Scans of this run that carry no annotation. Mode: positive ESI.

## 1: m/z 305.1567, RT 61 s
| m/z | rel. int. |
|---|---|
| 161.0621 | 1 |
| 227.0553 | 1 |
| 243.0603 | 1 |
| 269.1369 | 1 |
| 303.1417 | 6 |
| 303.1771 | 2 |
| 305.1594 | 100 |

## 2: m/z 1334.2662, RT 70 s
| m/z | rel. int. |
|---|---|
| 183.1875 | 8 |
| 301.1451 | 9 |
| 317.1391 | 9 |
| 413.2663 | 100 |
| 414.2687 | 32 |
| 414.3259 | 9 |
| 415.2660 | 6 |
| 416.0901 | 9 |
| 454.2904 | 9 |
| 770.1343 | 8 |
| 771.9635 | 9 |
| 842.8112 | 11 |
| 926.7267 | 11 |
| 943.9830 | 6 |
| 987.7786 | 9 |
| 1088.6805 | 8 |

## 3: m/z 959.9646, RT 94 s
| m/z | rel. int. |
|---|---|
| 216.9205 | 6 |
| 313.2347 | 8 |
| 392.8649 | 5 |
| 443.3324 | 8 |
| 445.9007 | 7 |
| 459.9796 | 6 |
| 479.5626 | 8 |
| 626.1447 | 5 |
| 738.0059 | 6 |
| 747.8517 | 9 |
| 791.1252 | 6 |
| 818.2803 | 7 |
| 824.7491 | 5 |
| 841.5001 | 6 |
| 856.3449 | 8 |
| 859.3295 | 6 |
| 896.6807 | 7 |
| 940.9849 | 7 |
| 941.4760 | 6 |
| 942.9618 | 7 |
| 957.9885 | 16 |
| 959.9647 | 100 |

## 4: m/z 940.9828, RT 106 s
| m/z | rel. int. |
|---|---|
| 226.9472 | 64 |
| 384.4214 | 100 |
| 620.2273 | 79 |
| 768.3842 | 91 |
| 811.7518 | 93 |
| 813.0054 | 64 |
| 849.5847 | 62 |
| 866.6141 | 79 |
| 907.6678 | 70 |
| 921.9967 | 64 |
| 935.3924 | 64 |

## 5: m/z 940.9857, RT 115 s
| m/z | rel. int. |
|---|---|
| 313.0903 | 74 |
| 472.3463 | 74 |
| 612.7902 | 60 |
| 810.4481 | 66 |
| 859.1484 | 62 |
| 892.6028 | 67 |
| 892.9001 | 84 |
| 940.9825 | 100 |

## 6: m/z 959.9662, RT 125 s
| m/z | rel. int. |
|---|---|
| 129.0529 | 5 |
| 434.6752 | 6 |
| 455.3257 | 5 |
| 463.3319 | 8 |
| 488.5430 | 5 |
| 618.4637 | 6 |
| 670.7208 | 5 |
| 759.9114 | 5 |
| 830.7724 | 7 |
| 846.8369 | 6 |
| 853.1150 | 5 |
| 909.4672 | 6 |
| 922.0154 | 4 |
| 930.8081 | 5 |
| 941.0082 | 6 |
| 945.7318 | 5 |
| 958.0114 | 8 |
| 959.9647 | 100 |

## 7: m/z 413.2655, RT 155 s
| m/z | rel. int. |
|---|---|
| 132.9871 | 5 |
| 140.1453 | 4 |
| 156.8813 | 4 |
| 189.0137 | 4 |
| 234.8612 | 4 |
| 240.1397 | 5 |
| 291.1375 | 4 |
| 295.1960 | 4 |
| 301.1408 | 5 |
| 313.1605 | 4 |
| 313.2133 | 5 |
| 313.3754 | 5 |
| 327.2124 | 4 |
| 337.4179 | 4 |
| 338.2447 | 4 |
| 342.2365 | 4 |
| 352.2782 | 8 |
| 355.2293 | 5 |
| 410.8651 | 4 |
| 411.2444 | 4 |
| 411.3478 | 8 |
| 413.2657 | 100 |

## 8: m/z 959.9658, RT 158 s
| m/z | rel. int. |
|---|---|
| 269.1528 | 5 |
| 413.9206 | 6 |
| 464.1805 | 5 |
| 670.3858 | 5 |
| 670.6693 | 4 |
| 732.8240 | 5 |
| 775.7665 | 6 |
| 786.6583 | 7 |
| 791.4494 | 6 |
| 854.2373 | 6 |
| 854.5863 | 5 |
| 855.8959 | 5 |
| 858.0691 | 6 |
| 874.7473 | 5 |
| 904.8275 | 5 |
| 914.9733 | 5 |
| 921.7948 | 6 |
| 940.9852 | 5 |
| 941.5132 | 5 |
| 943.4746 | 5 |
| 958.0029 | 11 |
| 959.9653 | 100 |

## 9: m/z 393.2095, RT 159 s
| m/z | rel. int. |
|---|---|
| 113.1347 | 8 |
| 149.0220 | 66 |
| 150.0264 | 19 |
| 151.0261 | 7 |
| 167.0330 | 14 |
| 190.0550 | 6 |
| 279.1615 | 12 |
| 279.2004 | 5 |
| 301.8845 | 7 |
| 305.1229 | 6 |
| 307.1287 | 6 |
| 307.9349 | 5 |
| 309.1725 | 6 |
| 310.1426 | 6 |
| 311.1674 | 7 |
| 329.1715 | 6 |
| 335.9391 | 6 |
| 347.1830 | 5 |
| 353.1797 | 6 |
| 353.2727 | 5 |
| 391.2854 | 5 |
| 393.2078 | 100 |

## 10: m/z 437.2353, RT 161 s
| m/z | rel. int. |
|---|---|
| 179.0493 | 5 |
| 282.9106 | 6 |
| 287.8428 | 6 |
| 299.8788 | 5 |
| 300.1545 | 8 |
| 302.8985 | 5 |
| 328.9970 | 5 |
| 347.1867 | 5 |
| 369.0284 | 5 |
| 373.0730 | 7 |
| 380.8436 | 6 |
| 381.8775 | 6 |
| 393.9740 | 7 |
| 394.0016 | 5 |
| 398.2183 | 5 |
| 420.1840 | 5 |
| 422.2222 | 6 |
| 434.2915 | 7 |
| 435.1568 | 7 |
| 435.2108 | 5 |
| 435.3270 | 6 |
| 437.2349 | 100 |

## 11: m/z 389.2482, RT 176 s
| m/z | rel. int. |
|---|---|
| 118.9794 | 10 |
| 147.9049 | 7 |
| 149.0229 | 73 |
| 149.0458 | 8 |
| 150.0264 | 9 |
| 167.0342 | 23 |
| 172.1112 | 7 |
| 172.8823 | 8 |
| 204.0922 | 6 |
| 208.9055 | 6 |
| 240.9114 | 9 |
| 277.2185 | 7 |
| 279.1605 | 13 |
| 288.9243 | 9 |
| 289.0427 | 8 |
| 295.0681 | 10 |
| 321.8667 | 7 |
| 325.1586 | 8 |
| 329.1992 | 9 |
| 343.1821 | 7 |
| 387.2360 | 7 |
| 389.2511 | 100 |

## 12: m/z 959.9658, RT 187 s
| m/z | rel. int. |
|---|---|
| 217.0785 | 6 |
| 287.1136 | 7 |
| 301.1725 | 7 |
| 413.2650 | 7 |
| 546.9889 | 6 |
| 576.1093 | 6 |
| 588.3984 | 6 |
| 673.8217 | 6 |
| 694.6608 | 6 |
| 699.2477 | 8 |
| 750.9070 | 7 |
| 766.2938 | 8 |
| 768.8523 | 7 |
| 843.2491 | 7 |
| 864.0663 | 7 |
| 866.6189 | 6 |
| 891.7397 | 6 |
| 892.9764 | 6 |
| 916.0807 | 7 |
| 916.8278 | 9 |
| 952.4879 | 7 |
| 959.9672 | 100 |

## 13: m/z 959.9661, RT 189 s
| m/z | rel. int. |
|---|---|
| 129.0506 | 7 |
| 156.9885 | 7 |
| 211.1291 | 8 |
| 264.9248 | 6 |
| 270.9786 | 7 |
| 316.1117 | 6 |
| 397.2157 | 6 |
| 407.0936 | 6 |
| 413.2890 | 8 |
| 414.2647 | 7 |
| 558.8665 | 6 |
| 803.8488 | 6 |
| 855.6335 | 7 |
| 868.5947 | 8 |
| 872.9230 | 7 |
| 882.6937 | 7 |
| 885.6526 | 6 |
| 903.9353 | 6 |
| 912.5844 | 7 |
| 915.7706 | 6 |
| 957.5930 | 6 |
| 959.9650 | 100 |

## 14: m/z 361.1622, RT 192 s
| m/z | rel. int. |
|---|---|
| 158.9697 | 8 |
| 190.9916 | 6 |
| 216.1793 | 6 |
| 223.9200 | 6 |
| 225.1158 | 6 |
| 226.9654 | 6 |
| 250.0758 | 6 |
| 265.8781 | 7 |
| 280.2555 | 9 |
| 302.8880 | 7 |
| 319.1516 | 8 |
| 322.8743 | 7 |
| 323.2249 | 6 |
| 361.1610 | 100 |

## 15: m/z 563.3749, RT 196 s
| m/z | rel. int. |
|---|---|
| 170.9356 | 7 |
| 226.9531 | 8 |
| 285.0504 | 8 |
| 288.9209 | 7 |
| 339.2118 | 11 |
| 349.2553 | 9 |
| 353.1417 | 9 |
| 377.2594 | 7 |
| 392.8174 | 8 |
| 413.2812 | 7 |
| 424.0890 | 7 |
| 453.0058 | 8 |
| 463.8934 | 9 |
| 498.4777 | 10 |
| 508.0052 | 7 |
| 518.8734 | 11 |
| 519.0095 | 8 |
| 519.4947 | 7 |
| 520.9882 | 10 |
| 537.9734 | 7 |
| 561.1309 | 9 |
| 563.3742 | 100 |

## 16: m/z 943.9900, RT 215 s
| m/z | rel. int. |
|---|---|
| 158.0178 | 7 |
| 175.0375 | 9 |
| 226.9443 | 6 |
| 294.9468 | 6 |
| 365.1089 | 6 |
| 384.1914 | 6 |
| 592.7088 | 5 |
| 674.9185 | 5 |
| 694.5361 | 5 |
| 722.9021 | 7 |
| 780.7086 | 5 |
| 801.9437 | 6 |
| 819.9095 | 6 |
| 820.8331 | 5 |
| 844.9911 | 7 |
| 851.4540 | 8 |
| 852.4358 | 7 |
| 863.7986 | 5 |
| 866.1341 | 6 |
| 870.7558 | 6 |
| 911.8464 | 6 |
| 943.9927 | 100 |

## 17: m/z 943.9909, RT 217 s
| m/z | rel. int. |
|---|---|
| 511.9700 | 6 |
| 677.2423 | 7 |
| 731.8826 | 6 |
| 804.0308 | 5 |
| 833.8511 | 6 |
| 834.7186 | 4 |
| 845.6222 | 7 |
| 865.1859 | 6 |
| 873.0305 | 7 |
| 877.2991 | 5 |
| 877.7295 | 7 |
| 883.1507 | 5 |
| 892.2350 | 7 |
| 900.2130 | 6 |
| 921.6208 | 8 |
| 931.8965 | 5 |
| 943.9960 | 100 |

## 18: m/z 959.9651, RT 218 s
| m/z | rel. int. |
|---|---|
| 107.9668 | 7 |
| 319.0453 | 7 |
| 355.0820 | 6 |
| 385.2259 | 7 |
| 422.0507 | 6 |
| 498.9536 | 6 |
| 671.8250 | 6 |
| 708.9449 | 8 |
| 711.9686 | 6 |
| 809.3497 | 7 |
| 809.5479 | 7 |
| 818.6564 | 7 |
| 830.6986 | 6 |
| 838.7256 | 7 |
| 870.8087 | 8 |
| 874.1243 | 7 |
| 911.8404 | 6 |
| 918.6985 | 6 |
| 924.9587 | 6 |
| 926.8360 | 8 |
| 958.0934 | 6 |
| 959.9630 | 100 |

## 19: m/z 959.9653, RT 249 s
| m/z | rel. int. |
|---|---|
| 226.9503 | 6 |
| 256.9619 | 6 |
| 405.8263 | 5 |
| 525.7786 | 5 |
| 534.6553 | 5 |
| 701.8249 | 8 |
| 702.0305 | 5 |
| 716.6443 | 6 |
| 774.7698 | 5 |
| 786.8545 | 5 |
| 811.8090 | 6 |
| 828.2855 | 8 |
| 832.8109 | 5 |
| 843.8749 | 5 |
| 876.6917 | 7 |
| 886.9220 | 6 |
| 887.3666 | 5 |
| 889.0986 | 5 |
| 905.4393 | 6 |
| 930.8030 | 5 |
| 958.0380 | 6 |
| 959.9631 | 100 |

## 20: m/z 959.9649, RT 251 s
| m/z | rel. int. |
|---|---|
| 149.0157 | 5 |
| 258.1406 | 4 |
| 335.2139 | 5 |
| 359.2232 | 7 |
| 572.7094 | 5 |
| 624.3734 | 6 |
| 674.8204 | 5 |
| 697.7763 | 5 |
| 738.3632 | 5 |
| 739.3640 | 5 |
| 819.2261 | 6 |
| 849.8580 | 5 |
| 872.8245 | 5 |
| 878.9857 | 6 |
| 883.1683 | 5 |
| 895.9702 | 7 |
| 899.3293 | 7 |
| 906.3439 | 5 |
| 937.7563 | 5 |
| 940.9954 | 5 |
| 957.9860 | 7 |
| 959.9620 | 100 |

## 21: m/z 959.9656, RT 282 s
| m/z | rel. int. |
|---|---|
| 135.0032 | 6 |
| 173.0396 | 5 |
| 319.2517 | 7 |
| 459.7753 | 5 |
| 585.8874 | 6 |
| 616.9611 | 5 |
| 620.2231 | 6 |
| 668.2399 | 6 |
| 721.2501 | 6 |
| 839.7526 | 5 |
| 842.2748 | 5 |
| 883.7994 | 7 |
| 884.3875 | 6 |
| 890.9992 | 6 |
| 891.2428 | 5 |
| 891.3022 | 7 |
| 894.0554 | 6 |
| 900.8284 | 6 |
| 904.2664 | 6 |
| 909.8229 | 5 |
| 939.6410 | 6 |
| 959.9668 | 100 |

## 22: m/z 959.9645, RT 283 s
| m/z | rel. int. |
|---|---|
| 161.0116 | 8 |
| 226.9444 | 8 |
| 325.0529 | 6 |
| 693.8707 | 5 |
| 709.3164 | 6 |
| 717.3802 | 7 |
| 734.6097 | 7 |
| 776.9823 | 6 |
| 839.8737 | 5 |
| 856.1885 | 5 |
| 870.2867 | 6 |
| 872.1430 | 5 |
| 878.6558 | 6 |
| 882.8375 | 7 |
| 883.3817 | 9 |
| 891.7241 | 6 |
| 905.8950 | 6 |
| 910.3272 | 8 |
| 911.3183 | 8 |
| 951.9927 | 6 |
| 957.9764 | 7 |
| 959.9596 | 100 |

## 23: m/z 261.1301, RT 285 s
| m/z | rel. int. |
|---|---|
| 98.9743 | 7 |
| 107.0898 | 7 |
| 115.8440 | 8 |
| 115.9618 | 6 |
| 134.9384 | 7 |
| 143.9956 | 6 |
| 187.1525 | 7 |
| 203.0362 | 6 |
| 203.0645 | 10 |
| 219.0480 | 7 |
| 220.0477 | 6 |
| 227.1183 | 8 |
| 238.9388 | 8 |
| 243.1814 | 8 |
| 245.2341 | 7 |
| 258.2741 | 10 |
| 259.0715 | 8 |
| 259.1100 | 6 |
| 259.1617 | 11 |
| 259.2129 | 7 |
| 259.2802 | 6 |
| 261.1312 | 100 |

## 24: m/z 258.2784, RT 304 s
| m/z | rel. int. |
|---|---|
| 103.0547 | 8 |
| 107.0816 | 7 |
| 117.0876 | 6 |
| 119.0838 | 7 |
| 128.0062 | 6 |
| 129.0893 | 6 |
| 165.7970 | 7 |
| 176.9121 | 6 |
| 176.9571 | 8 |
| 187.0572 | 6 |
| 190.1677 | 7 |
| 192.9360 | 8 |
| 196.0808 | 7 |
| 204.9835 | 8 |
| 207.1765 | 6 |
| 211.2105 | 7 |
| 218.0977 | 6 |
| 232.9926 | 8 |
| 239.1459 | 8 |
| 256.2627 | 10 |
| 256.3013 | 15 |
| 258.2797 | 100 |

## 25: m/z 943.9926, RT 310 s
| m/z | rel. int. |
|---|---|
| 157.0810 | 10 |
| 247.9812 | 10 |
| 301.1659 | 8 |
| 420.9516 | 8 |
| 725.1514 | 7 |
| 726.3846 | 8 |
| 744.3564 | 9 |
| 790.0063 | 8 |
| 792.9796 | 8 |
| 796.4806 | 8 |
| 801.2508 | 9 |
| 808.8572 | 8 |
| 815.4592 | 7 |
| 826.7969 | 8 |
| 854.8258 | 8 |
| 855.0586 | 9 |
| 863.2607 | 9 |
| 867.7347 | 7 |
| 893.4836 | 8 |
| 896.9016 | 12 |
| 900.9294 | 11 |
| 943.9920 | 100 |

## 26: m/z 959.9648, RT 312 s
| m/z | rel. int. |
|---|---|
| 128.0849 | 8 |
| 217.0816 | 5 |
| 223.0930 | 5 |
| 226.9495 | 5 |
| 294.9364 | 6 |
| 437.8763 | 6 |
| 542.9289 | 6 |
| 566.8798 | 5 |
| 657.7185 | 5 |
| 663.2886 | 6 |
| 752.8126 | 5 |
| 798.9253 | 6 |
| 850.2055 | 9 |
| 858.1978 | 6 |
| 861.8924 | 7 |
| 883.3746 | 7 |
| 886.2459 | 5 |
| 899.1675 | 5 |
| 915.8710 | 5 |
| 917.6667 | 7 |
| 925.0369 | 6 |
| 959.9623 | 100 |

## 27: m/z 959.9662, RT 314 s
| m/z | rel. int. |
|---|---|
| 135.0052 | 5 |
| 226.9531 | 6 |
| 227.9466 | 6 |
| 313.1711 | 6 |
| 362.9201 | 4 |
| 413.2740 | 4 |
| 458.9427 | 7 |
| 521.0517 | 5 |
| 664.7141 | 5 |
| 689.0704 | 6 |
| 719.9880 | 5 |
| 753.1672 | 5 |
| 792.8442 | 5 |
| 807.6908 | 5 |
| 818.8036 | 5 |
| 874.8709 | 6 |
| 880.6967 | 5 |
| 881.3406 | 7 |
| 957.9968 | 8 |
| 959.9653 | 100 |

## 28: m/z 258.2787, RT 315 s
| m/z | rel. int. |
|---|---|
| 51.0712 | 4 |
| 62.9145 | 4 |
| 66.0175 | 6 |
| 84.9139 | 7 |
| 103.0727 | 4 |
| 106.0664 | 5 |
| 109.1030 | 5 |
| 143.9954 | 4 |
| 151.1171 | 6 |
| 165.1629 | 5 |
| 174.1564 | 5 |
| 180.0947 | 6 |
| 195.9523 | 6 |
| 207.9486 | 5 |
| 214.9170 | 7 |
| 215.9950 | 5 |
| 218.9417 | 5 |
| 234.9527 | 4 |
| 240.2724 | 6 |
| 256.0659 | 5 |
| 256.2626 | 11 |
| 258.2784 | 100 |

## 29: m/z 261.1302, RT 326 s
| m/z | rel. int. |
|---|---|
| 129.9884 | 7 |
| 131.0024 | 7 |
| 132.9914 | 6 |
| 140.9169 | 7 |
| 144.0002 | 7 |
| 175.0032 | 8 |
| 179.0839 | 7 |
| 192.9385 | 6 |
| 201.0190 | 7 |
| 201.8918 | 9 |
| 205.1969 | 8 |
| 213.0596 | 8 |
| 214.9083 | 8 |
| 233.1351 | 6 |
| 236.0004 | 8 |
| 252.0183 | 6 |
| 256.2603 | 7 |
| 257.1595 | 7 |
| 258.2784 | 18 |
| 259.0781 | 8 |
| 259.2837 | 19 |
| 261.1287 | 100 |

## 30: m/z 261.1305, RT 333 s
| m/z | rel. int. |
|---|---|
| 55.9293 | 6 |
| 87.1159 | 6 |
| 112.0138 | 6 |
| 116.0474 | 5 |
| 157.0459 | 5 |
| 158.0001 | 5 |
| 158.1152 | 6 |
| 172.1112 | 5 |
| 179.0413 | 5 |
| 187.0433 | 6 |
| 193.9571 | 5 |
| 200.9275 | 6 |
| 214.8966 | 5 |
| 217.1256 | 6 |
| 220.0770 | 5 |
| 236.9552 | 5 |
| 247.7742 | 6 |
| 254.9112 | 5 |
| 259.0817 | 7 |
| 259.1966 | 5 |
| 259.2828 | 15 |
| 261.1295 | 100 |

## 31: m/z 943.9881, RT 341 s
| m/z | rel. int. |
|---|---|
| 129.9907 | 8 |
| 210.0808 | 7 |
| 486.8377 | 8 |
| 525.7735 | 8 |
| 562.7881 | 6 |
| 595.2499 | 7 |
| 651.7294 | 7 |
| 663.1756 | 6 |
| 671.8656 | 8 |
| 752.6594 | 8 |
| 771.8635 | 6 |
| 777.2751 | 8 |
| 779.8407 | 7 |
| 831.6790 | 8 |
| 836.1274 | 6 |
| 842.6720 | 7 |
| 847.6653 | 8 |
| 851.3140 | 7 |
| 854.9530 | 8 |
| 864.3010 | 7 |
| 940.1337 | 6 |
| 943.9912 | 100 |

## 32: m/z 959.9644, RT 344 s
| m/z | rel. int. |
|---|---|
| 158.9700 | 6 |
| 226.9564 | 7 |
| 413.2693 | 7 |
| 572.3759 | 8 |
| 644.2623 | 6 |
| 663.8734 | 6 |
| 742.7065 | 7 |
| 809.2307 | 8 |
| 821.8426 | 7 |
| 831.7198 | 10 |
| 845.9806 | 6 |
| 866.0462 | 6 |
| 877.0216 | 7 |
| 889.3477 | 7 |
| 889.9116 | 6 |
| 901.7120 | 7 |
| 913.0728 | 7 |
| 913.9811 | 6 |
| 917.9083 | 6 |
| 928.3937 | 6 |
| 940.7448 | 6 |
| 959.9694 | 100 |

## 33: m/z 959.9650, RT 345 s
| m/z | rel. int. |
|---|---|
| 158.9699 | 6 |
| 280.9059 | 6 |
| 288.9145 | 5 |
| 307.1289 | 5 |
| 321.2461 | 5 |
| 323.2110 | 5 |
| 582.8896 | 5 |
| 703.6768 | 5 |
| 756.7554 | 5 |
| 774.4653 | 5 |
| 777.0873 | 5 |
| 801.3578 | 4 |
| 808.8403 | 5 |
| 836.6578 | 4 |
| 839.7924 | 5 |
| 846.6235 | 5 |
| 846.7219 | 5 |
| 855.6349 | 4 |
| 901.2341 | 6 |
| 904.5831 | 5 |
| 916.7693 | 5 |
| 959.9654 | 100 |

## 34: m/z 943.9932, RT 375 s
| m/z | rel. int. |
|---|---|
| 158.9624 | 8 |
| 265.9564 | 8 |
| 327.9189 | 9 |
| 379.2843 | 8 |
| 381.3569 | 7 |
| 413.2695 | 8 |
| 576.1534 | 9 |
| 602.8448 | 8 |
| 695.8850 | 10 |
| 717.7211 | 8 |
| 744.7476 | 9 |
| 801.4537 | 8 |
| 802.7840 | 9 |
| 806.6458 | 8 |
| 813.8688 | 9 |
| 848.7618 | 9 |
| 851.6924 | 8 |
| 861.0694 | 9 |
| 875.3488 | 10 |
| 889.3539 | 9 |
| 892.9960 | 10 |
| 943.9919 | 100 |

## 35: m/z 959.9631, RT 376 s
| m/z | rel. int. |
|---|---|
| 175.0297 | 5 |
| 195.0982 | 7 |
| 409.0443 | 5 |
| 467.2263 | 7 |
| 661.7985 | 5 |
| 703.8670 | 9 |
| 736.0882 | 7 |
| 759.8904 | 6 |
| 775.7565 | 7 |
| 783.6479 | 6 |
| 795.9473 | 8 |
| 845.8536 | 6 |
| 859.1491 | 6 |
| 860.2579 | 6 |
| 870.6739 | 6 |
| 896.5919 | 6 |
| 897.7424 | 6 |
| 902.3519 | 5 |
| 916.7694 | 5 |
| 920.3585 | 5 |
| 957.9989 | 7 |
| 959.9669 | 100 |

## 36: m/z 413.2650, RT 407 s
| m/z | rel. int. |
|---|---|
| 127.0442 | 6 |
| 133.0836 | 5 |
| 141.0210 | 6 |
| 172.1217 | 6 |
| 190.0167 | 5 |
| 201.0502 | 9 |
| 209.9714 | 5 |
| 214.9143 | 5 |
| 245.0719 | 7 |
| 255.1148 | 6 |
| 276.2256 | 6 |
| 278.8980 | 6 |
| 300.2271 | 5 |
| 301.1520 | 5 |
| 302.1496 | 8 |
| 323.2145 | 5 |
| 371.1529 | 5 |
| 374.9516 | 5 |
| 376.4097 | 8 |
| 410.3050 | 8 |
| 411.1601 | 6 |
| 413.2677 | 100 |

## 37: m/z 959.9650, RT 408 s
| m/z | rel. int. |
|---|---|
| 144.0170 | 9 |
| 216.9264 | 7 |
| 226.9472 | 8 |
| 242.9299 | 7 |
| 292.9677 | 9 |
| 367.1043 | 7 |
| 388.8752 | 7 |
| 413.2611 | 8 |
| 689.2800 | 7 |
| 792.8225 | 9 |
| 832.2366 | 7 |
| 847.3184 | 7 |
| 868.9948 | 7 |
| 871.7310 | 7 |
| 878.8615 | 8 |
| 891.9908 | 8 |
| 892.1692 | 8 |
| 895.7396 | 8 |
| 912.8202 | 8 |
| 929.5403 | 8 |
| 957.9877 | 11 |
| 959.9603 | 100 |

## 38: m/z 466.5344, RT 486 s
| m/z | rel. int. |
|---|---|
| 133.0837 | 6 |
| 149.0254 | 6 |
| 153.0932 | 6 |
| 205.0546 | 5 |
| 283.0515 | 5 |
| 334.3035 | 5 |
| 351.8903 | 5 |
| 432.3303 | 6 |
| 437.0191 | 6 |
| 463.2994 | 15 |
| 463.7826 | 15 |
| 464.2949 | 7 |
| 464.7689 | 5 |
| 464.9232 | 5 |
| 466.5332 | 100 |

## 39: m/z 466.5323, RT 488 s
| m/z | rel. int. |
|---|---|
| 134.9961 | 6 |
| 158.9573 | 4 |
| 242.3006 | 5 |
| 262.9076 | 4 |
| 266.0958 | 7 |
| 273.1941 | 6 |
| 285.1514 | 4 |
| 327.9332 | 5 |
| 339.9712 | 5 |
| 350.8642 | 5 |
| 381.3373 | 5 |
| 384.8197 | 5 |
| 426.0384 | 5 |
| 426.1740 | 6 |
| 436.6696 | 5 |
| 442.9512 | 4 |
| 451.3555 | 5 |
| 463.2878 | 10 |
| 463.7796 | 11 |
| 464.2878 | 11 |
| 464.7779 | 5 |
| 466.5318 | 100 |

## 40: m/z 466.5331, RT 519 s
| m/z | rel. int. |
|---|---|
| 64.0674 | 4 |
| 129.0506 | 5 |
| 129.9849 | 4 |
| 226.9431 | 5 |
| 262.9222 | 7 |
| 265.9721 | 4 |
| 283.1762 | 4 |
| 327.9283 | 5 |
| 356.2864 | 4 |
| 398.9192 | 5 |
| 412.2741 | 5 |
| 424.0970 | 4 |
| 425.2166 | 4 |
| 429.9328 | 4 |
| 462.8863 | 4 |
| 462.9248 | 5 |
| 463.2847 | 8 |
| 463.7784 | 10 |
| 464.2532 | 4 |
| 464.5449 | 6 |
| 464.7808 | 4 |
| 466.5332 | 100 |

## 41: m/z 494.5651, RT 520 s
| m/z | rel. int. |
|---|---|
| 177.1222 | 9 |
| 188.1063 | 9 |
| 220.9369 | 11 |
| 223.0957 | 8 |
| 226.9460 | 10 |
| 232.1302 | 8 |
| 271.3252 | 8 |
| 281.0923 | 9 |
| 288.9220 | 28 |
| 356.9140 | 9 |
| 358.9850 | 7 |
| 362.9309 | 8 |
| 373.1843 | 9 |
| 395.2231 | 10 |
| 410.7843 | 8 |
| 411.9145 | 9 |
| 418.9688 | 12 |
| 463.2932 | 12 |
| 478.3861 | 8 |
| 492.3995 | 8 |
| 492.5592 | 23 |
| 494.5643 | 100 |

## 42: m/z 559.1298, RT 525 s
| m/z | rel. int. |
|---|---|
| 149.0180 | 8 |
| 175.9444 | 7 |
| 200.9570 | 8 |
| 226.9587 | 17 |
| 288.9232 | 12 |
| 298.1719 | 10 |
| 302.2340 | 9 |
| 307.8617 | 8 |
| 311.9293 | 9 |
| 342.0035 | 7 |
| 411.2609 | 8 |
| 424.9012 | 9 |
| 444.8506 | 8 |
| 469.2580 | 12 |
| 469.3234 | 7 |
| 516.9759 | 8 |
| 556.3328 | 9 |
| 557.3096 | 13 |
| 559.1323 | 100 |

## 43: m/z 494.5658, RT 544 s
| m/z | rel. int. |
|---|---|
| 110.0300 | 5 |
| 158.9675 | 6 |
| 165.0952 | 5 |
| 226.9534 | 13 |
| 261.8886 | 5 |
| 270.3132 | 6 |
| 288.9197 | 8 |
| 295.0149 | 5 |
| 302.2130 | 5 |
| 318.0894 | 5 |
| 352.1101 | 5 |
| 355.1904 | 6 |
| 358.9059 | 6 |
| 383.1580 | 6 |
| 412.0682 | 5 |
| 441.7954 | 5 |
| 463.7725 | 6 |
| 471.8141 | 5 |
| 472.3633 | 5 |
| 492.1038 | 5 |
| 492.5545 | 9 |
| 494.5645 | 100 |

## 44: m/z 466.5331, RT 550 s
| m/z | rel. int. |
|---|---|
| 171.0554 | 3 |
| 184.8885 | 4 |
| 223.0038 | 3 |
| 231.0825 | 4 |
| 243.0012 | 3 |
| 251.0179 | 3 |
| 287.1444 | 4 |
| 289.1241 | 3 |
| 301.0276 | 4 |
| 327.9259 | 5 |
| 330.9205 | 4 |
| 394.9149 | 4 |
| 400.8015 | 4 |
| 424.9709 | 3 |
| 450.3455 | 4 |
| 452.0153 | 3 |
| 463.2845 | 12 |
| 463.7794 | 4 |
| 464.1778 | 6 |
| 464.2707 | 4 |
| 464.3024 | 6 |
| 466.5343 | 100 |

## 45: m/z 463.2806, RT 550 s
| m/z | rel. int. |
|---|---|
| 135.0007 | 33 |
| 242.2836 | 35 |
| 270.3199 | 34 |
| 271.0731 | 35 |
| 313.1643 | 33 |
| 345.7939 | 29 |
| 358.8836 | 50 |
| 374.8320 | 30 |
| 381.1118 | 36 |
| 392.2221 | 38 |
| 393.2032 | 56 |
| 398.8997 | 32 |
| 430.9243 | 33 |
| 439.2518 | 29 |
| 460.3639 | 29 |
| 463.2776 | 100 |

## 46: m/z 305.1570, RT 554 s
| m/z | rel. int. |
|---|---|
| 110.9086 | 4 |
| 166.0941 | 6 |
| 175.0322 | 4 |
| 205.0602 | 3 |
| 207.1574 | 4 |
| 216.8940 | 5 |
| 239.8808 | 4 |
| 245.1497 | 4 |
| 259.1133 | 4 |
| 264.1287 | 4 |
| 272.8782 | 4 |
| 274.1191 | 6 |
| 285.2622 | 5 |
| 300.2408 | 4 |
| 303.1040 | 12 |
| 303.1406 | 5 |
| 305.1570 | 100 |

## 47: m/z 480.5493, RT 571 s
| m/z | rel. int. |
|---|---|
| 256.3082 | 8 |
| 282.3185 | 8 |
| 347.0237 | 9 |
| 413.2207 | 7 |
| 418.8796 | 8 |
| 441.2980 | 7 |
| 450.2356 | 7 |
| 477.4207 | 8 |
| 478.2125 | 8 |
| 478.3165 | 6 |
| 480.5483 | 100 |

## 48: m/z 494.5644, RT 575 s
| m/z | rel. int. |
|---|---|
| 129.0417 | 7 |
| 156.9811 | 8 |
| 184.8884 | 6 |
| 218.0210 | 11 |
| 226.9488 | 17 |
| 248.2067 | 7 |
| 253.8828 | 8 |
| 270.3068 | 9 |
| 288.9239 | 8 |
| 311.2933 | 6 |
| 311.8378 | 7 |
| 315.8714 | 8 |
| 382.8271 | 8 |
| 426.2641 | 7 |
| 462.0520 | 7 |
| 475.3528 | 7 |
| 491.2611 | 6 |
| 491.3361 | 7 |
| 492.3027 | 8 |
| 492.5546 | 13 |
| 492.7930 | 7 |
| 494.5670 | 100 |

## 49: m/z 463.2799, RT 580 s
| m/z | rel. int. |
|---|---|
| 158.9697 | 30 |
| 178.9986 | 23 |
| 256.9666 | 25 |
| 288.9242 | 28 |
| 311.8868 | 26 |
| 325.2892 | 32 |
| 327.9292 | 26 |
| 348.8091 | 23 |
| 351.2107 | 26 |
| 393.2001 | 17 |
| 399.2493 | 30 |
| 422.7170 | 30 |
| 424.4455 | 25 |
| 431.2834 | 35 |
| 461.2852 | 25 |
| 463.2839 | 100 |

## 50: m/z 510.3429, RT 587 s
| m/z | rel. int. |
|---|---|
| 133.0881 | 7 |
| 177.1158 | 7 |
| 226.9480 | 10 |
| 232.1275 | 6 |
| 270.3198 | 11 |
| 283.8185 | 7 |
| 288.9222 | 10 |
| 306.8870 | 9 |
| 309.1094 | 7 |
| 358.7703 | 7 |
| 373.2191 | 13 |
| 401.7986 | 7 |
| 441.3062 | 7 |
| 480.2600 | 6 |
| 499.3617 | 7 |
| 500.3768 | 9 |
| 507.3281 | 23 |
| 507.8097 | 10 |
| 508.3342 | 8 |
| 508.5819 | 100 |
| 508.8034 | 7 |
| 510.3444 | 58 |

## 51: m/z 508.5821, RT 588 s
| m/z | rel. int. |
|---|---|
| 158.9622 | 7 |
| 162.9364 | 7 |
| 221.1293 | 7 |
| 226.9518 | 8 |
| 230.1061 | 7 |
| 234.1785 | 7 |
| 247.1980 | 8 |
| 284.2780 | 7 |
| 292.1572 | 8 |
| 315.1783 | 8 |
| 341.3484 | 7 |
| 353.3548 | 7 |
| 361.0167 | 7 |
| 400.6583 | 7 |
| 423.1672 | 7 |
| 433.7503 | 7 |
| 436.2368 | 7 |
| 437.2439 | 8 |
| 437.7803 | 8 |
| 438.1843 | 7 |
| 506.3333 | 8 |
| 508.5812 | 100 |

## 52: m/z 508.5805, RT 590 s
| m/z | rel. int. |
|---|---|
| 129.9940 | 8 |
| 136.9105 | 7 |
| 142.0627 | 9 |
| 171.0670 | 9 |
| 184.8938 | 7 |
| 188.1091 | 10 |
| 226.9531 | 13 |
| 260.8976 | 8 |
| 306.8984 | 8 |
| 374.2040 | 7 |
| 437.2282 | 8 |
| 438.2421 | 10 |
| 441.2895 | 8 |
| 444.3300 | 7 |
| 465.1244 | 10 |
| 469.2670 | 9 |
| 469.3317 | 7 |
| 489.7976 | 7 |
| 504.2173 | 8 |
| 505.1696 | 10 |
| 506.1811 | 7 |
| 508.5806 | 100 |

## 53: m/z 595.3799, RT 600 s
| m/z | rel. int. |
|---|---|
| 158.9622 | 14 |
| 194.1262 | 8 |
| 200.1029 | 7 |
| 226.9489 | 12 |
| 252.8768 | 11 |
| 265.9625 | 7 |
| 322.8707 | 9 |
| 362.9196 | 13 |
| 389.8643 | 8 |
| 430.9259 | 14 |
| 442.2389 | 10 |
| 456.8326 | 11 |
| 525.2955 | 16 |
| 527.1524 | 8 |
| 558.8148 | 9 |
| 563.3783 | 9 |
| 570.9619 | 8 |
| 578.1703 | 9 |
| 592.8982 | 8 |
| 593.3139 | 9 |
| 593.3701 | 13 |
| 595.3792 | 100 |

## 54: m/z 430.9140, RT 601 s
| m/z | rel. int. |
|---|---|
| 149.0252 | 4 |
| 158.9649 | 21 |
| 173.0785 | 5 |
| 184.8856 | 4 |
| 226.9505 | 100 |
| 227.9583 | 9 |
| 252.8625 | 4 |
| 320.8596 | 5 |
| 362.1887 | 9 |
| 362.9258 | 8 |
| 364.0747 | 6 |
| 365.2339 | 5 |
| 382.8268 | 4 |
| 397.2413 | 5 |
| 413.2809 | 5 |
| 415.2555 | 5 |
| 416.2580 | 5 |
| 427.2451 | 6 |
| 428.2240 | 8 |
| 429.1729 | 7 |
| 429.2559 | 6 |
| 429.3188 | 6 |

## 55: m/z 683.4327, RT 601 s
| m/z | rel. int. |
|---|---|
| 158.9647 | 10 |
| 171.0552 | 9 |
| 226.9542 | 23 |
| 241.1438 | 12 |
| 255.1940 | 10 |
| 291.1646 | 11 |
| 322.7705 | 9 |
| 341.1350 | 12 |
| 387.2241 | 12 |
| 427.8472 | 10 |
| 439.1346 | 9 |
| 447.8986 | 9 |
| 462.8691 | 11 |
| 473.4494 | 10 |
| 513.3209 | 11 |
| 613.3315 | 15 |
| 640.9871 | 9 |
| 649.3585 | 9 |
| 662.8114 | 9 |
| 679.4233 | 9 |
| 681.3805 | 17 |
| 683.4326 | 100 |

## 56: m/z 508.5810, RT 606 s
| m/z | rel. int. |
|---|---|
| 158.9648 | 6 |
| 171.0710 | 7 |
| 175.0953 | 7 |
| 191.0302 | 6 |
| 220.9459 | 5 |
| 226.9501 | 7 |
| 243.1252 | 5 |
| 256.2890 | 6 |
| 257.3159 | 6 |
| 258.8635 | 7 |
| 287.1494 | 6 |
| 306.8975 | 6 |
| 331.1810 | 5 |
| 414.7844 | 5 |
| 421.2289 | 5 |
| 437.2307 | 5 |
| 451.7908 | 5 |
| 461.2138 | 7 |
| 470.5570 | 8 |
| 482.2596 | 5 |
| 505.8095 | 6 |
| 508.5789 | 100 |

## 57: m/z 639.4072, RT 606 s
| m/z | rel. int. |
|---|---|
| 158.9642 | 11 |
| 177.1158 | 11 |
| 197.9830 | 9 |
| 220.9340 | 8 |
| 226.9524 | 15 |
| 241.0721 | 8 |
| 246.1041 | 9 |
| 253.1412 | 9 |
| 301.1622 | 9 |
| 302.1785 | 9 |
| 325.1134 | 10 |
| 366.9630 | 9 |
| 437.1393 | 8 |
| 469.9140 | 8 |
| 488.3232 | 8 |
| 554.2842 | 9 |
| 569.2969 | 13 |
| 606.4019 | 11 |
| 608.8696 | 9 |
| 637.3436 | 9 |
| 637.4953 | 9 |
| 639.4073 | 100 |

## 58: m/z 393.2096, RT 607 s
| m/z | rel. int. |
|---|---|
| 149.0249 | 14 |
| 158.9638 | 5 |
| 167.0374 | 9 |
| 189.0876 | 4 |
| 226.9493 | 7 |
| 265.9073 | 4 |
| 265.9593 | 3 |
| 308.8050 | 4 |
| 313.1676 | 5 |
| 324.8945 | 4 |
| 327.1045 | 3 |
| 336.7603 | 5 |
| 346.7899 | 2 |
| 354.2046 | 5 |
| 362.1938 | 5 |
| 390.3008 | 3 |
| 391.1317 | 4 |
| 391.1827 | 5 |
| 393.2073 | 100 |

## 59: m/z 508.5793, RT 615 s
| m/z | rel. int. |
|---|---|
| 122.0931 | 3 |
| 176.2243 | 4 |
| 197.9775 | 3 |
| 226.9523 | 9 |
| 230.1032 | 4 |
| 241.0474 | 4 |
| 257.1341 | 3 |
| 306.8950 | 10 |
| 308.8856 | 3 |
| 361.3535 | 3 |
| 365.1581 | 4 |
| 371.1688 | 3 |
| 414.7715 | 3 |
| 422.2279 | 3 |
| 437.2412 | 8 |
| 443.2652 | 3 |
| 447.7895 | 4 |
| 467.0623 | 3 |
| 505.3029 | 4 |
| 505.8320 | 4 |
| 507.0593 | 3 |
| 508.5808 | 100 |

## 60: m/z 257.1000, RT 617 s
| m/z | rel. int. |
|---|---|
| 141.0917 | 5 |
| 143.1059 | 5 |
| 147.9992 | 5 |
| 173.1492 | 5 |
| 183.0957 | 5 |
| 203.1096 | 5 |
| 213.8911 | 5 |
| 215.8872 | 7 |
| 219.2097 | 6 |
| 233.9075 | 5 |
| 239.1511 | 5 |
| 255.1240 | 4 |
| 255.2075 | 5 |
| 257.0985 | 100 |

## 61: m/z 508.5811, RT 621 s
| m/z | rel. int. |
|---|---|
| 142.0567 | 8 |
| 147.0781 | 10 |
| 226.9530 | 13 |
| 243.1220 | 8 |
| 255.2862 | 7 |
| 265.9527 | 8 |
| 270.9909 | 8 |
| 271.0760 | 7 |
| 274.2573 | 10 |
| 306.8974 | 9 |
| 306.9261 | 7 |
| 308.9553 | 7 |
| 327.1943 | 8 |
| 412.9047 | 8 |
| 438.2231 | 13 |
| 442.9003 | 7 |
| 448.9565 | 9 |
| 453.7682 | 8 |
| 473.4581 | 7 |
| 492.4304 | 9 |
| 503.7568 | 7 |
| 508.5805 | 100 |

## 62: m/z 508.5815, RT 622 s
| m/z | rel. int. |
|---|---|
| 202.0841 | 8 |
| 226.9548 | 8 |
| 240.2662 | 6 |
| 245.1059 | 6 |
| 256.3094 | 8 |
| 265.9657 | 5 |
| 271.3186 | 6 |
| 288.7957 | 6 |
| 306.8941 | 16 |
| 307.8943 | 6 |
| 311.7111 | 5 |
| 318.7890 | 6 |
| 378.8885 | 7 |
| 391.1977 | 6 |
| 421.2124 | 6 |
| 437.2973 | 7 |
| 441.2885 | 6 |
| 447.2966 | 6 |
| 506.1988 | 6 |
| 506.3149 | 6 |
| 506.5661 | 6 |
| 508.5795 | 100 |

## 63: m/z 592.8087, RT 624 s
| m/z | rel. int. |
|---|---|
| 139.0333 | 50 |
| 155.0720 | 58 |
| 184.8882 | 46 |
| 199.0965 | 44 |
| 226.9559 | 100 |
| 227.1183 | 38 |
| 252.8734 | 69 |
| 267.1130 | 39 |
| 279.0510 | 40 |
| 320.8604 | 63 |
| 388.8577 | 58 |
| 441.3025 | 46 |
| 463.2725 | 43 |
| 467.5403 | 37 |
| 524.8221 | 61 |
| 525.2864 | 58 |
| 527.2994 | 37 |
| 534.8671 | 40 |
| 552.3138 | 51 |
| 574.4062 | 53 |
| 589.4058 | 78 |
| 590.4320 | 86 |

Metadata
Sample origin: Cyanobacteria
Instrument: maXis
Preparation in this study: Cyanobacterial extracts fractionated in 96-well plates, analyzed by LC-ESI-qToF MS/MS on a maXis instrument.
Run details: method: LC-ESI-qToF MS/MS, maXis
Study: Cyanobacteria
Repository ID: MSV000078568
